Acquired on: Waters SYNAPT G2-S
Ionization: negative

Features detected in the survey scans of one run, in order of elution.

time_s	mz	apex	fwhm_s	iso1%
93	251.113	1.8e3	3	-
93	275.976	1.7e3	3	-
93	269.077	1.4e3	3	-
93	171.066	1.3e3	8	-
93	307.048	8.2e2	4	-
93	261.054	7.8e2	3	-
93	598.242	7.4e2	3	-
93	528.093	5.9e2	5	-
93	203.056	4.8e2	14	-
93	331.093	4.7e2	5	-
93	230.997	3.2e2	5	-
94	215.001	4.5e3	5	-
94	296.946	3.8e3	5	-
94	135.045	1.7e3	6	-
94	389.106	1.6e3	4	-
94	227.055	1.4e3	3	-
94	470.089	1.0e3	6	-
94	145.050	9.1e2	4	-
94	224.963	8.0e2	4	-
94	208.988	6.3e2	5	-
94	300.119	5.2e2	14	-
95	309.117	4.3e3	11	-
95	162.023	4.1e3	6	-
95	139.040	3.5e3	6	-
95	220.976	2.8e3	6	-
95	275.022	2.1e3	4	-
95	354.081	1.5e3	4	-
95	192.981	1.4e3	4	-
95	141.019	8.7e2	4	-
95	293.032	7.6e2	6	-
95	241.978	3.3e2	11	-
95	125.060	3.3e2	9	-
96	349.159	2.0e3	4	-
96	172.061	1.6e3	12	-
96	177.009	8.1e2	4	-
96	368.096	5.7e2	4	-
96	458.025	3.6e2	7	-
97	252.054	3.7e3	4	-
97	244.082	3.6e3	6	-
97	160.061	2.8e3	3	-
97	158.082	2.5e3	3	-
97	234.991	2.4e3	5	-
97	271.989	1.9e3	9	-
97	178.052	1.7e3	3	-
97	359.060	1.4e3	4	-
97	116.071	1.4e3	4	-
97	418.127	1.3e3	11	-
97	192.023	7.4e2	19	-
97	243.050	7.1e2	7	-
97	128.071	5.9e2	13	-
97	191.092	4.3e2	12	-
98	267.072	3.6e3	8	-
98	211.072	3.2e3	7	-
98	452.081	1.5e3	5	-
98	239.067	1.3e3	9	-
98	357.117	1.1e3	7	-
98	245.023	1.1e3	9	-
98	179.056	8.8e2	10	-
98	277.091	8.4e2	6	-
98	323.096	8.3e2	10	-
98	410.069	6.9e2	7	-
98	182.045	5.3e2	7	-
98	216.033	4.5e2	7	-
98	127.040	4.1e2	6	-
99	302.081	2.8e3	5	-
99	285.056	2.4e3	7	-
99	220.993	2.2e3	12	-
99	121.030	1.9e3	10	-
99	320.089	1.7e3	5	-
99	232.082	1.6e3	8	-
99	245.060	1.5e3	7	-
99	321.076	1.3e3	9	-
99	642.124	1.1e3	5	-
99	340.066	1.1e3	17	-
99	497.109	1.1e3	7	-
99	335.096	9.9e2	7	-
99	360.139	9.2e2	7	-
99	311.124	8.8e2	5	-
99	285.108	7.1e2	8	-
99	327.068	5.7e2	7	-
99	274.092	4.9e2	5	-
101	273.060	4.8e3	6	-
101	281.124	4.6e3	6	-
101	213.040	2.8e3	6	-
101	319.059	2.3e3	5	-
101	353.107	2.2e3	7	-
101	582.248	2.1e3	4	-
101	289.139	1.5e3	7	-
101	435.074	1.2e3	6	-
101	200.056	1.2e3	5	-
101	317.085	1.1e3	4	-
101	275.069	9.1e2	7	-
101	382.115	7.5e2	12	-
101	253.046	7.3e2	8	-
101	156.067	5.3e2	7	-
102	338.087	4.7e3	5	22
102	299.075	4.7e3	3	-
102	625.096	4.4e3	5	-
102	296.099	3.8e3	5	-
102	415.085	3.3e3	6	-
